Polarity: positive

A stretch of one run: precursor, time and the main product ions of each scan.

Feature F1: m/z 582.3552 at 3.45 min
BEGIN PEAKS
mz=87.0429 int=0.14
mz=89.0584 int=0.42
mz=90.0632 int=0.09
mz=117.0913 int=0.06
mz=124.0803 int=0.19
mz=133.0865 int=0.74
mz=155.0975 int=0.43
mz=175.0980 int=0.07
mz=177.1118 int=1.00
mz=178.1186 int=0.05
mz=199.1248 int=0.39
mz=209.0768 int=0.06
mz=221.1392 int=0.46
mz=243.1501 int=0.15
mz=244.1596 int=0.05
mz=265.1660 int=0.12
mz=287.6917 int=0.04
mz=309.1901 int=0.06
mz=353.2144 int=0.06
mz=373.9748 int=0.04
mz=397.2451 int=0.04
mz=405.2262 int=0.04
mz=411.1735 int=0.04
mz=485.2996 int=0.06
mz=538.3305 int=0.04
mz=579.2465 int=0.08
mz=579.3214 int=0.14
mz=579.8371 int=0.06
mz=580.2762 int=0.07
mz=580.3184 int=0.07
END PEAKS

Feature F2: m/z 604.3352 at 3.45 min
BEGIN PEAKS
mz=80.0540 int=0.02
mz=87.0425 int=0.06
mz=89.0585 int=0.06
mz=90.0625 int=0.02
mz=102.0676 int=0.02
mz=133.0853 int=0.18
mz=144.0764 int=0.04
mz=147.0432 int=0.02
mz=155.0979 int=0.02
mz=177.1110 int=0.09
mz=188.1045 int=0.08
mz=208.0119 int=0.02
mz=210.1216 int=0.03
mz=224.1013 int=0.02
mz=232.1247 int=0.05
mz=240.1256 int=0.02
mz=251.1737 int=0.03
mz=260.1218 int=0.03
mz=262.1210 int=0.02
mz=284.1730 int=0.05
mz=298.1615 int=0.02
mz=305.1484 int=0.04
mz=351.2217 int=0.03
mz=364.1865 int=0.03
mz=404.1641 int=0.02
mz=521.1882 int=0.02
mz=536.9280 int=0.03
mz=549.3215 int=0.02
mz=593.3613 int=0.06
mz=593.8516 int=0.05
mz=597.8043 int=0.02
mz=601.3199 int=0.15
mz=601.8530 int=0.14
mz=602.0612 int=0.02
mz=602.3529 int=0.07
mz=604.3359 int=1.00
END PEAKS

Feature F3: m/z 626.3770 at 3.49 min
BEGIN PEAKS
mz=89.0594 int=0.05
mz=133.0843 int=0.11
mz=177.1112 int=0.11
mz=243.1531 int=0.04
mz=541.0045 int=0.05
mz=622.0320 int=0.08
mz=623.0311 int=1.00
mz=623.8759 int=0.04
mz=624.0315 int=0.22
END PEAKS

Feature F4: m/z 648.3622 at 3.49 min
BEGIN PEAKS
mz=89.0583 int=0.09
mz=117.0867 int=0.02
mz=133.0856 int=0.07
mz=144.0795 int=0.05
mz=147.0019 int=0.02
mz=166.0897 int=0.03
mz=177.1156 int=0.07
mz=210.1108 int=0.04
mz=232.1281 int=0.09
mz=254.1401 int=0.04
mz=265.1721 int=0.04
mz=267.1991 int=0.02
mz=298.1688 int=0.04
mz=301.1113 int=0.02
mz=303.0897 int=0.04
mz=335.2249 int=0.03
mz=351.2030 int=0.03
mz=353.2203 int=0.03
mz=373.1064 int=0.02
mz=420.2334 int=0.02
mz=447.1343 int=0.02
mz=601.7198 int=0.02
mz=610.3088 int=0.03
mz=637.3682 int=0.10
mz=637.8751 int=0.09
mz=638.3519 int=0.03
mz=638.3805 int=0.04
mz=645.3427 int=0.06
mz=645.3633 int=0.07
mz=645.8811 int=0.22
mz=646.3855 int=0.24
mz=646.8372 int=0.02
mz=648.3616 int=1.00
END PEAKS

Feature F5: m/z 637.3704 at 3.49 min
BEGIN PEAKS
mz=89.0587 int=1.00
mz=102.0674 int=0.08
mz=133.0868 int=0.71
mz=134.0848 int=0.12
mz=166.0905 int=0.28
mz=168.1235 int=0.11
mz=177.1117 int=0.64
mz=184.0726 int=0.13
mz=188.1043 int=0.23
mz=198.1239 int=0.08
mz=210.1159 int=0.18
mz=221.1358 int=0.17
mz=232.1293 int=0.13
mz=233.1467 int=0.15
mz=243.1557 int=0.13
mz=254.1420 int=0.20
mz=276.1637 int=0.11
mz=280.0932 int=0.10
mz=284.0757 int=0.08
mz=295.6900 int=0.10
mz=299.1763 int=0.08
mz=309.1509 int=0.09
mz=310.1505 int=0.12
mz=335.1849 int=0.10
mz=388.1833 int=0.09
mz=391.2140 int=0.09
mz=407.2159 int=0.09
mz=452.1357 int=0.11
mz=584.3323 int=0.08
mz=613.3481 int=0.11
mz=634.4080 int=0.08
mz=634.8906 int=0.11
mz=635.2067 int=0.08
mz=635.3243 int=0.10
mz=635.3810 int=0.21
mz=637.3698 int=0.27
END PEAKS

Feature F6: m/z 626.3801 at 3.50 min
BEGIN PEAKS
mz=89.0590 int=0.12
mz=133.0848 int=0.19
mz=155.0996 int=0.05
mz=177.1113 int=0.13
mz=199.1242 int=0.05
mz=221.1396 int=0.08
mz=243.1521 int=0.06
mz=541.0075 int=0.07
mz=622.0322 int=0.05
mz=623.0320 int=1.00
mz=623.8760 int=0.04
mz=624.0387 int=0.28
END PEAKS

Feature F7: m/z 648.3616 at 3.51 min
BEGIN PEAKS
mz=81.0326 int=0.03
mz=89.0596 int=0.07
mz=133.0829 int=0.08
mz=145.0830 int=0.03
mz=166.0939 int=0.03
mz=177.1107 int=0.06
mz=178.1183 int=0.03
mz=182.0185 int=0.03
mz=188.1065 int=0.05
mz=210.1163 int=0.04
mz=221.1469 int=0.03
mz=245.0956 int=0.03
mz=253.1808 int=0.02
mz=254.1431 int=0.06
mz=276.1577 int=0.04
mz=299.6794 int=0.03
mz=318.1134 int=0.02
mz=349.2020 int=0.06
mz=361.0276 int=0.03
mz=425.1421 int=0.03
mz=473.2010 int=0.03
mz=490.2058 int=0.03
mz=559.7275 int=0.03
mz=622.0349 int=0.03
mz=637.3761 int=0.14
mz=637.8716 int=0.08
mz=638.3702 int=0.05
mz=644.8504 int=0.03
mz=645.2451 int=0.03
mz=645.3414 int=0.11
mz=645.8796 int=0.30
mz=646.2147 int=0.04
mz=646.3817 int=0.14
mz=648.3596 int=1.00
END PEAKS

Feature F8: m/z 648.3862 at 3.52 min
BEGIN PEAKS
mz=80.0555 int=0.11
mz=87.0460 int=0.14
mz=89.0576 int=0.44
mz=90.0650 int=0.14
mz=117.0822 int=0.13
mz=131.0683 int=0.11
mz=133.0859 int=1.00
mz=144.0757 int=0.16
mz=155.0975 int=0.17
mz=177.1130 int=0.53
mz=177.1828 int=0.14
mz=183.0696 int=0.10
mz=189.1424 int=0.10
mz=199.1239 int=0.51
mz=205.0660 int=0.12
mz=221.1375 int=0.28
mz=243.1492 int=0.23
mz=265.1674 int=0.14
mz=274.1741 int=0.10
mz=277.0916 int=0.11
mz=287.1383 int=0.10
mz=303.1762 int=0.13
mz=337.1952 int=0.14
mz=396.2472 int=0.15
mz=402.1433 int=0.10
mz=405.1681 int=0.11
mz=428.7706 int=0.10
mz=468.9106 int=0.14
mz=479.6592 int=0.11
mz=551.3029 int=0.15
mz=637.3696 int=0.25
mz=638.3785 int=0.16
mz=645.3441 int=0.32
mz=645.8751 int=0.37
mz=646.3795 int=0.24
mz=646.8836 int=0.32
END PEAKS

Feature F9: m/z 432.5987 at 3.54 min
BEGIN PEAKS
mz=80.0547 int=0.19
mz=87.0372 int=0.09
mz=89.0590 int=0.76
mz=102.0682 int=0.31
mz=111.0680 int=0.07
mz=123.0454 int=0.08
mz=124.0806 int=0.28
mz=125.0943 int=0.07
mz=133.0869 int=1.00
mz=146.0942 int=0.13
mz=155.0962 int=0.33
mz=156.1043 int=0.06
mz=177.1138 int=0.22
mz=188.1109 int=0.08
mz=189.0888 int=0.07
mz=199.1222 int=0.15
mz=215.7565 int=0.08
mz=221.1468 int=0.14
mz=228.1488 int=0.07
mz=239.1305 int=0.08
mz=242.1000 int=0.07
mz=255.0625 int=0.07
mz=263.1626 int=0.08
mz=265.1407 int=0.07
mz=270.0863 int=0.07
mz=273.1610 int=0.07
mz=312.1146 int=0.08
mz=327.0853 int=0.07
mz=353.2138 int=0.09
mz=355.0965 int=0.08
mz=384.1409 int=0.09
mz=397.2386 int=0.10
mz=413.2170 int=0.08
mz=415.2122 int=0.09
mz=430.1996 int=0.10
mz=430.7704 int=0.09
END PEAKS

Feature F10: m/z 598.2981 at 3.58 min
BEGIN PEAKS
mz=89.0561 int=0.07
mz=125.0009 int=0.07
mz=133.0862 int=0.05
mz=165.0906 int=0.04
mz=184.0740 int=1.00
mz=231.1391 int=0.08
mz=259.1210 int=0.04
mz=388.1073 int=0.06
mz=410.2219 int=0.06
mz=533.1443 int=0.05
mz=577.3083 int=0.05
mz=583.3126 int=0.05
mz=595.3021 int=0.13
mz=595.3582 int=0.20
mz=596.3554 int=0.09
mz=598.2990 int=0.70
END PEAKS

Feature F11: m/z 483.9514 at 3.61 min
BEGIN PEAKS
mz=80.0528 int=0.33
mz=87.0457 int=0.16
mz=89.0585 int=0.98
mz=122.0632 int=0.17
mz=124.0814 int=0.22
mz=133.0853 int=1.00
mz=144.0779 int=0.13
mz=146.0942 int=0.17
mz=147.0371 int=0.11
mz=151.0837 int=0.25
mz=155.0976 int=0.29
mz=166.0884 int=0.28
mz=173.0972 int=0.13
mz=177.1108 int=0.57
mz=188.1030 int=0.24
mz=199.1244 int=0.16
mz=203.0811 int=0.16
mz=210.1155 int=0.36
mz=215.1450 int=0.13
mz=217.1258 int=0.10
mz=221.1129 int=0.14
mz=221.1453 int=0.22
mz=243.1545 int=0.18
mz=265.1562 int=0.18
mz=267.1179 int=0.10
mz=268.1545 int=0.10
mz=375.1981 int=0.11
mz=376.6892 int=0.11
mz=389.2286 int=0.12
mz=441.1501 int=0.10
mz=464.2841 int=0.10
mz=480.2551 int=0.10
mz=481.1872 int=0.11
mz=481.2675 int=0.23
mz=481.9212 int=0.23
mz=482.2518 int=0.33
END PEAKS

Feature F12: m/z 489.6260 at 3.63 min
BEGIN PEAKS
mz=80.0558 int=0.27
mz=87.0399 int=0.13
mz=89.0585 int=0.50
mz=90.0638 int=0.06
mz=102.0671 int=0.20
mz=124.0791 int=0.11
mz=131.0713 int=0.09
mz=133.0853 int=1.00
mz=146.0935 int=0.26
mz=155.1005 int=0.43
mz=166.0878 int=0.09
mz=168.1077 int=0.15
mz=175.1040 int=0.07
mz=177.1128 int=0.52
mz=179.1343 int=0.06
mz=188.1036 int=0.17
mz=191.7702 int=0.05
mz=199.1286 int=0.12
mz=209.0553 int=0.06
mz=213.1079 int=0.08
mz=221.1366 int=0.15
mz=227.1256 int=0.06
mz=254.1386 int=0.06
mz=273.1519 int=0.06
mz=277.0901 int=0.05
mz=333.1236 int=0.06
mz=334.0760 int=0.06
mz=345.1597 int=0.06
mz=349.1054 int=0.08
mz=369.7239 int=0.06
mz=388.0546 int=0.06
mz=393.2144 int=0.06
mz=471.2015 int=0.06
mz=472.1711 int=0.06
mz=484.9010 int=0.06
mz=487.2582 int=0.12
END PEAKS

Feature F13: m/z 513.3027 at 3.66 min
BEGIN PEAKS
mz=89.0592 int=0.85
mz=102.0718 int=0.10
mz=117.0958 int=0.07
mz=124.0794 int=0.28
mz=133.0853 int=1.00
mz=144.0822 int=0.13
mz=146.0941 int=0.12
mz=155.1008 int=0.28
mz=166.0912 int=0.18
mz=167.0627 int=0.07
mz=168.1042 int=0.18
mz=173.1009 int=0.12
mz=175.0981 int=0.13
mz=177.1106 int=0.34
mz=178.1186 int=0.09
mz=188.1061 int=0.25
mz=191.0859 int=0.08
mz=199.1255 int=0.28
mz=205.1179 int=0.07
mz=206.1345 int=0.08
mz=210.1169 int=0.27
mz=221.1377 int=0.16
mz=243.1539 int=0.10
mz=261.0768 int=0.07
mz=265.1627 int=0.15
mz=268.1451 int=0.08
mz=273.2181 int=0.08
mz=284.0874 int=0.07
mz=301.0947 int=0.08
mz=309.1893 int=0.08
mz=311.1768 int=0.09
mz=481.2623 int=0.08
mz=493.2741 int=0.08
mz=511.2666 int=0.19
mz=511.3259 int=0.14
mz=511.6090 int=0.13
END PEAKS

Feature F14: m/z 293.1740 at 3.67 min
BEGIN PEAKS
mz=97.0604 int=0.06
mz=109.0982 int=0.22
mz=122.0734 int=0.07
mz=123.0770 int=0.07
mz=125.0578 int=0.08
mz=135.1158 int=0.09
mz=138.9656 int=0.05
mz=147.0435 int=0.05
mz=147.0793 int=0.08
mz=147.1176 int=0.09
mz=151.0729 int=0.07
mz=151.1141 int=0.07
mz=155.1086 int=0.06
mz=157.0502 int=0.06
mz=157.1000 int=0.06
mz=166.1310 int=0.08
mz=171.1151 int=0.08
mz=174.0941 int=0.06
mz=179.0648 int=0.09
mz=193.0801 int=0.06
mz=209.1211 int=0.23
mz=217.1255 int=0.06
mz=220.1762 int=0.06
mz=229.1596 int=0.18
mz=241.1620 int=0.07
mz=247.1684 int=0.50
mz=260.0424 int=0.06
mz=265.1747 int=0.07
mz=274.1254 int=0.07
mz=274.2426 int=0.07
mz=275.1664 int=0.07
mz=276.1814 int=0.06
mz=276.2049 int=0.08
mz=283.1456 int=0.07
mz=291.1509 int=0.08
mz=293.1720 int=1.00
END PEAKS

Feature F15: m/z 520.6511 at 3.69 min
BEGIN PEAKS
mz=80.0574 int=0.10
mz=87.0420 int=0.24
mz=89.0587 int=1.00
mz=102.0667 int=0.43
mz=111.0758 int=0.16
mz=124.0794 int=0.44
mz=126.0127 int=0.13
mz=133.0867 int=0.97
mz=145.0105 int=0.17
mz=146.0935 int=0.16
mz=151.0415 int=0.16
mz=155.0977 int=0.36
mz=166.0886 int=0.22
mz=168.1058 int=0.23
mz=169.9719 int=0.14
mz=175.0952 int=0.13
mz=177.1124 int=0.91
mz=191.0641 int=0.12
mz=199.1236 int=0.62
mz=202.1267 int=0.11
mz=221.1394 int=0.42
mz=232.1332 int=0.13
mz=235.8814 int=0.16
mz=251.1598 int=0.18
mz=295.1602 int=0.15
mz=307.1588 int=0.10
mz=308.9940 int=0.11
mz=319.1451 int=0.10
mz=351.9651 int=0.10
mz=403.1435 int=0.11
mz=415.2519 int=0.16
mz=430.0664 int=0.10
mz=472.8017 int=0.11
mz=517.3036 int=0.10
mz=518.2560 int=0.17
mz=518.3304 int=0.12
END PEAKS

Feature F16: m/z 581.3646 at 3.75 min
BEGIN PEAKS
mz=87.0431 int=0.17
mz=89.0575 int=0.40
mz=102.0587 int=0.12
mz=123.0457 int=0.12
mz=124.0774 int=0.12
mz=133.0860 int=0.65
mz=155.0990 int=0.20
mz=159.0356 int=0.13
mz=164.1035 int=0.11
mz=166.0894 int=0.17
mz=177.0927 int=0.17
mz=177.1144 int=0.26
mz=184.0717 int=0.50
mz=185.0790 int=0.12
mz=188.1015 int=0.46
mz=191.7686 int=0.21
mz=221.1180 int=0.22
mz=221.1370 int=0.23
mz=231.1240 int=0.12
mz=232.1254 int=0.18
mz=235.8001 int=0.14
mz=251.8221 int=0.21
mz=257.8147 int=0.11
mz=271.1599 int=0.15
mz=275.1564 int=0.18
mz=276.1539 int=0.16
mz=291.1237 int=0.13
mz=353.1246 int=0.11
mz=383.1175 int=0.16
mz=506.2884 int=0.11
mz=519.2714 int=0.11
mz=523.2634 int=0.14
mz=535.3134 int=0.13
mz=544.3339 int=0.16
mz=579.2849 int=0.13
mz=579.3559 int=1.00
END PEAKS

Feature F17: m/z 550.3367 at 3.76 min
BEGIN PEAKS
mz=80.0546 int=0.67
mz=89.0597 int=1.00
mz=90.0633 int=0.40
mz=131.0688 int=0.38
mz=133.0863 int=0.68
mz=140.1165 int=0.35
mz=151.0709 int=0.47
mz=155.1044 int=0.97
mz=167.0687 int=0.38
mz=168.1057 int=0.42
mz=170.0766 int=0.34
mz=177.1285 int=0.36
mz=188.1068 int=0.60
mz=221.1405 int=0.81
mz=234.1177 int=0.35
mz=254.0943 int=0.37
mz=265.0913 int=0.48
mz=267.1646 int=0.35
mz=279.1504 int=0.34
mz=311.9442 int=0.38
mz=319.1418 int=0.42
mz=323.1831 int=0.45
mz=391.2192 int=0.38
mz=397.2566 int=0.36
mz=410.2372 int=0.39
mz=451.2467 int=0.50
mz=491.2715 int=0.45
mz=496.3112 int=0.35
mz=515.2632 int=0.38
mz=520.2810 int=0.45
mz=528.7816 int=0.34
mz=531.2900 int=0.51
mz=533.3111 int=0.39
mz=547.2833 int=0.50
mz=547.3147 int=0.71
mz=548.3254 int=0.35
END PEAKS

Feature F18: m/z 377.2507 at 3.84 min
BEGIN PEAKS
mz=97.0991 int=0.14
mz=115.9626 int=0.09
mz=118.0870 int=0.08
mz=125.0955 int=0.14
mz=129.0578 int=0.09
mz=135.1175 int=0.10
mz=142.0886 int=0.12
mz=143.1078 int=0.11
mz=147.0381 int=0.09
mz=149.0990 int=0.08
mz=175.1153 int=0.08
mz=195.1198 int=0.08
mz=200.1223 int=0.10
mz=217.1416 int=0.40
mz=218.1564 int=0.08
mz=223.0916 int=0.09
mz=229.0875 int=0.09
mz=243.1260 int=0.10
mz=260.1185 int=0.10
mz=262.0784 int=0.09
mz=263.0762 int=0.09
mz=264.1220 int=0.10
mz=266.1240 int=0.10
mz=289.1737 int=0.08
mz=291.9360 int=0.09
mz=303.1056 int=0.11
mz=308.1468 int=0.09
mz=319.0520 int=0.08
mz=350.9258 int=0.10
mz=351.1051 int=0.08
mz=352.9384 int=0.09
mz=359.2431 int=1.00
mz=360.2461 int=0.15
mz=375.1368 int=0.10
mz=375.2146 int=0.25
mz=375.2889 int=0.08
END PEAKS

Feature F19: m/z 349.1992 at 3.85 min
BEGIN PEAKS
mz=83.0879 int=0.03
mz=109.0994 int=0.02
mz=123.0974 int=0.02
mz=125.0611 int=0.02
mz=141.0219 int=0.02
mz=152.1228 int=0.02
mz=199.0386 int=0.02
mz=199.1101 int=0.03
mz=208.1148 int=0.03
mz=212.0296 int=0.02
mz=216.0514 int=0.02
mz=222.0597 int=0.02
mz=229.1320 int=0.03
mz=232.0858 int=0.03
mz=241.0094 int=0.02
mz=247.1273 int=0.02
mz=253.0678 int=0.02
mz=263.1230 int=0.02
mz=271.1511 int=0.02
mz=285.1862 int=0.03
mz=291.1207 int=0.02
mz=293.1704 int=0.03
mz=301.1150 int=0.03
mz=302.0428 int=0.02
mz=304.2010 int=0.03
mz=304.2495 int=0.03
mz=306.9885 int=0.02
mz=307.0286 int=0.02
mz=312.0030 int=0.02
mz=319.1076 int=0.02
mz=320.1838 int=0.03
mz=333.1930 int=0.03
mz=333.3041 int=0.02
mz=335.0687 int=0.02
mz=347.1931 int=0.07
mz=349.1977 int=1.00
END PEAKS

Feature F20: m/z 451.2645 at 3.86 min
BEGIN PEAKS
mz=143.1101 int=0.04
mz=144.0997 int=0.05
mz=151.0795 int=0.11
mz=155.1141 int=0.04
mz=157.0532 int=0.04
mz=168.0783 int=0.04
mz=181.1209 int=0.04
mz=183.1009 int=0.06
mz=188.0895 int=0.04
mz=191.1111 int=0.04
mz=198.1171 int=0.04
mz=206.0478 int=0.04
mz=226.0900 int=0.04
mz=231.0768 int=0.04
mz=244.1819 int=0.05
mz=261.0383 int=0.04
mz=267.1210 int=0.04
mz=281.1202 int=0.05
mz=307.1098 int=0.06
mz=319.1641 int=0.04
mz=328.1314 int=0.04
mz=335.1868 int=0.21
mz=336.1851 int=0.06
mz=337.1660 int=0.04
mz=342.0990 int=0.04
mz=349.1922 int=0.06
mz=351.2126 int=0.04
mz=353.2478 int=0.04
mz=380.1777 int=0.04
mz=391.2137 int=0.05
mz=393.2243 int=0.11
mz=433.2298 int=0.04
mz=444.1817 int=0.06
mz=448.2980 int=0.04
mz=449.2552 int=0.50
mz=451.2620 int=1.00
END PEAKS

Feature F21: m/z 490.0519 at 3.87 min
BEGIN PEAKS
mz=80.0541 int=0.11
mz=89.0592 int=0.57
mz=102.0676 int=0.07
mz=103.0406 int=0.07
mz=107.0499 int=0.10
mz=124.0856 int=0.08
mz=133.0617 int=0.07
mz=133.0854 int=0.43
mz=137.0648 int=0.07
mz=146.0951 int=0.10
mz=155.1023 int=0.29
mz=168.1070 int=0.11
mz=177.0515 int=0.15
mz=177.1103 int=0.33
mz=178.0672 int=0.10
mz=178.1227 int=0.08
mz=191.0477 int=0.07
mz=191.0750 int=0.12
mz=221.1388 int=0.13
mz=231.1071 int=0.08
mz=245.0796 int=0.09
mz=279.1839 int=0.09
mz=280.1468 int=0.08
mz=284.1453 int=0.08
mz=317.0961 int=0.09
mz=325.1414 int=1.00
mz=326.1483 int=0.22
mz=327.0933 int=0.10
mz=327.1533 int=0.09
mz=333.1632 int=0.08
mz=363.0395 int=0.08
mz=453.2695 int=0.09
mz=473.1799 int=0.07
mz=487.2251 int=0.12
mz=488.2710 int=0.09
mz=488.3080 int=0.10
END PEAKS

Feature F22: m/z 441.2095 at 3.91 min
BEGIN PEAKS
mz=89.0582 int=0.04
mz=125.1013 int=0.05
mz=133.0889 int=0.04
mz=154.1188 int=0.03
mz=157.0854 int=0.03
mz=165.0532 int=0.03
mz=175.0806 int=0.05
mz=177.0848 int=0.03
mz=181.0876 int=0.03
mz=189.7703 int=0.04
mz=191.1344 int=0.03
mz=193.1275 int=0.03
mz=205.0784 int=0.03
mz=211.9894 int=0.03
mz=221.1476 int=0.03
mz=243.1730 int=0.03
mz=253.1126 int=0.03
mz=270.1394 int=0.03
mz=273.1798 int=0.03
mz=297.0952 int=0.03
mz=323.1095 int=0.03
mz=326.7327 int=0.03
mz=337.2207 int=0.03
mz=353.2180 int=0.04
mz=359.1600 int=0.03
mz=375.2133 int=0.03
mz=391.2501 int=0.03
mz=396.2412 int=0.03
mz=427.1702 int=0.03
mz=435.0940 int=0.03
mz=438.0353 int=0.03
mz=439.1908 int=0.05
mz=439.2364 int=0.11
mz=439.2945 int=0.03
mz=439.4379 int=0.03
mz=441.2093 int=1.00
END PEAKS

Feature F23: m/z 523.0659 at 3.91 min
BEGIN PEAKS
mz=79.0410 int=0.12
mz=80.0523 int=0.33
mz=87.0388 int=0.14
mz=89.0604 int=0.70
mz=102.0668 int=0.35
mz=103.0374 int=0.11
mz=103.0698 int=0.13
mz=124.0823 int=0.21
mz=131.0804 int=0.11
mz=133.0856 int=1.00
mz=134.0880 int=0.19
mz=146.0937 int=0.18
mz=151.0647 int=0.15
mz=157.0491 int=0.11
mz=166.0829 int=0.11
mz=175.0836 int=0.25
mz=177.1114 int=0.55
mz=181.0803 int=0.16
mz=189.0419 int=0.11
mz=191.1099 int=0.11
mz=199.0728 int=0.16
mz=199.1237 int=0.17
mz=200.1290 int=0.19
mz=221.1416 int=0.31
mz=227.1640 int=0.11
mz=243.1428 int=0.11
mz=247.0328 int=0.11
mz=266.1685 int=0.12
mz=301.1274 int=0.12
mz=306.1991 int=0.12
mz=335.9310 int=0.12
mz=379.6640 int=0.12
mz=457.1461 int=0.14
mz=520.2771 int=0.15
mz=520.2932 int=0.17
mz=521.2830 int=0.36
END PEAKS

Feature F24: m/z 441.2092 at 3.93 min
BEGIN PEAKS
mz=89.0602 int=0.17
mz=117.0888 int=0.09
mz=141.0910 int=0.07
mz=144.8808 int=0.09
mz=145.0990 int=0.10
mz=149.1366 int=0.07
mz=151.0559 int=0.11
mz=160.0416 int=0.08
mz=167.0783 int=0.08
mz=177.1127 int=0.07
mz=179.0354 int=0.08
mz=181.0738 int=0.09
mz=185.1165 int=0.07
mz=201.1226 int=0.10
mz=208.1134 int=0.08
mz=218.9139 int=0.10
mz=246.1399 int=0.07
mz=275.1313 int=0.12
mz=285.1368 int=0.08
mz=287.1289 int=0.08
mz=291.1010 int=0.07
mz=293.2084 int=0.09
mz=307.1385 int=0.09
mz=312.1532 int=0.07
mz=336.0876 int=0.07
mz=338.1390 int=0.08
mz=370.1296 int=0.07
mz=380.1093 int=0.07
mz=387.2506 int=0.08
mz=400.1318 int=0.07
mz=407.2455 int=0.08
mz=420.0796 int=0.07
mz=425.1563 int=0.09
mz=438.8296 int=0.09
mz=439.2360 int=0.22
mz=441.2069 int=1.00
END PEAKS

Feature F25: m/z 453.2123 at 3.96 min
BEGIN PEAKS
mz=89.0556 int=0.05
mz=91.0745 int=0.05
mz=102.0652 int=0.05
mz=131.0699 int=0.05
mz=133.0841 int=0.07
mz=144.0733 int=0.06
mz=172.0792 int=0.05
mz=173.1333 int=0.05
mz=175.1125 int=0.05
mz=177.1119 int=0.05
mz=190.0947 int=0.06
mz=197.1213 int=0.05
mz=213.0560 int=0.05
mz=245.0761 int=0.08
mz=251.0835 int=0.05
mz=261.1026 int=0.06
mz=281.1404 int=0.05
mz=291.1581 int=0.08
mz=297.1828 int=0.09
mz=309.1645 int=0.07
mz=318.1770 int=0.05
mz=325.1325 int=0.05
mz=335.1838 int=0.06
mz=359.1735 int=0.05
mz=391.1096 int=0.07
mz=392.9047 int=0.06
mz=401.1429 int=0.05
mz=419.2090 int=0.05
mz=433.2628 int=0.18
mz=434.2814 int=0.05
mz=435.2282 int=0.06
mz=448.7419 int=0.06
mz=450.2513 int=0.10
mz=451.1625 int=0.05
mz=451.2670 int=1.00
mz=453.2113 int=0.95
END PEAKS

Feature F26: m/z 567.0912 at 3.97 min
BEGIN PEAKS
mz=80.0533 int=0.37
mz=89.0586 int=0.79
mz=102.0663 int=0.22
mz=124.0804 int=0.26
mz=131.0700 int=0.11
mz=133.0560 int=0.12
mz=133.0848 int=1.00
mz=137.0593 int=0.15
mz=146.0975 int=0.23
mz=155.1003 int=0.34
mz=168.1070 int=0.39
mz=177.1108 int=0.48
mz=186.1244 int=0.13
mz=190.1220 int=0.12
mz=199.1305 int=0.39
mz=210.1117 int=0.12
mz=221.1403 int=0.33
mz=257.8224 int=0.09
mz=260.0556 int=0.10
mz=265.1635 int=0.13
mz=275.1592 int=0.12
mz=287.1415 int=0.09
mz=309.1620 int=0.17
mz=323.8476 int=0.09
mz=383.1564 int=0.12
mz=388.6557 int=0.11
mz=391.2207 int=0.09
mz=423.1935 int=0.10
mz=437.9019 int=0.10
mz=469.2736 int=0.09
mz=506.0952 int=0.09
mz=547.3470 int=0.09
mz=564.3705 int=0.18
mz=565.2966 int=0.44
mz=565.3665 int=0.45
mz=565.5620 int=0.16
END PEAKS

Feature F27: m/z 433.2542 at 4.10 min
BEGIN PEAKS
mz=80.0526 int=0.08
mz=83.0478 int=0.09
mz=107.0864 int=0.07
mz=133.0833 int=0.14
mz=133.1012 int=0.08
mz=139.0271 int=0.07
mz=155.0069 int=0.08
mz=159.0140 int=0.10
mz=169.0997 int=0.09
mz=177.0848 int=0.07
mz=181.0519 int=0.14
mz=183.1047 int=0.07
mz=215.0702 int=0.09
mz=228.1172 int=0.11
mz=243.0948 int=0.08
mz=245.1343 int=0.21
mz=260.1305 int=0.09
mz=272.9458 int=0.07
mz=276.0916 int=0.09
mz=277.0978 int=0.09
mz=277.1755 int=0.11
mz=303.1582 int=0.07
mz=315.0769 int=0.07
mz=317.1312 int=0.13
mz=326.9127 int=0.08
mz=373.1828 int=0.08
mz=390.1942 int=0.08
mz=397.2200 int=0.07
mz=399.1704 int=0.12
mz=413.2294 int=0.09
mz=415.2245 int=0.18
mz=418.2363 int=0.10
mz=421.7217 int=0.07
mz=431.1940 int=0.15
mz=431.2388 int=0.20
mz=433.2578 int=1.00
END PEAKS

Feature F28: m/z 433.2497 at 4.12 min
BEGIN PEAKS
mz=79.0560 int=0.08
mz=81.0688 int=0.07
mz=83.0835 int=0.07
mz=86.0951 int=0.06
mz=95.0537 int=0.07
mz=97.1021 int=0.11
mz=110.9794 int=0.07
mz=125.0954 int=0.15
mz=135.0928 int=0.06
mz=156.0932 int=0.06
mz=171.1011 int=0.65
mz=172.1056 int=0.14
mz=189.1071 int=0.07
mz=208.0570 int=0.08
mz=209.1107 int=0.13
mz=227.1281 int=0.76
mz=228.1321 int=0.26
mz=245.1373 int=1.00
mz=246.1498 int=0.15
mz=263.0736 int=0.06
mz=263.1183 int=0.08
mz=286.0801 int=0.07
mz=344.1649 int=0.07
mz=350.1490 int=0.06
mz=357.1741 int=0.07
mz=375.2180 int=0.07
mz=377.2374 int=0.08
mz=387.6942 int=0.07
mz=395.2013 int=0.10
mz=397.2284 int=0.37
mz=411.0399 int=0.06
mz=415.2330 int=0.39
mz=424.1722 int=0.06
mz=431.2001 int=0.26
mz=431.2425 int=0.22
mz=433.2527 int=0.89
END PEAKS

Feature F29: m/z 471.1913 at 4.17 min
BEGIN PEAKS
mz=99.0429 int=0.08
mz=119.0829 int=0.14
mz=133.0885 int=0.10
mz=166.0228 int=0.08
mz=166.0559 int=0.07
mz=171.0956 int=0.10
mz=175.0971 int=0.07
mz=209.0461 int=0.28
mz=215.1505 int=0.07
mz=217.1587 int=0.07
mz=225.1066 int=0.07
mz=227.0588 int=0.08
mz=227.1299 int=0.11
mz=235.1586 int=0.08
mz=245.0709 int=0.39
mz=249.1622 int=0.11
mz=251.1511 int=0.07
mz=269.1363 int=0.08
mz=301.0966 int=0.24
mz=304.0905 int=0.08
mz=319.0743 int=0.08
mz=350.1974 int=0.12
mz=359.1946 int=0.09
mz=363.0901 int=0.08
mz=368.6746 int=0.09
mz=389.2066 int=0.08
mz=391.1898 int=0.11
mz=414.7128 int=0.09
mz=425.1150 int=0.08
mz=437.1899 int=0.07
mz=447.2240 int=0.09
mz=455.2194 int=0.09
mz=458.9050 int=0.07
mz=469.2221 int=0.13
mz=469.2830 int=0.12
mz=471.1874 int=1.00
END PEAKS

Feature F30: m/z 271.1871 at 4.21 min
BEGIN PEAKS
mz=84.0882 int=0.09
mz=95.0808 int=0.09
mz=105.0331 int=0.05
mz=109.1046 int=0.08
mz=138.0450 int=0.07
mz=141.1261 int=0.07
mz=146.9698 int=0.05
mz=155.0656 int=0.05
mz=162.0447 int=0.06
mz=170.0716 int=0.09
mz=171.0849 int=0.05
mz=181.0381 int=0.10
mz=183.0622 int=0.05
mz=185.0852 int=0.05
mz=186.9662 int=0.05
mz=192.1478 int=0.04
mz=198.7983 int=0.06
mz=212.0626 int=0.08
mz=219.0924 int=0.04
mz=222.1568 int=0.05
mz=225.0187 int=0.09
mz=229.0999 int=0.06
mz=233.0920 int=0.05
mz=235.0997 int=0.08
mz=237.1490 int=0.09
mz=249.0340 int=0.09
mz=252.1581 int=0.04
mz=253.0764 int=0.06
mz=269.1708 int=0.04
mz=271.1877 int=1.00
END PEAKS
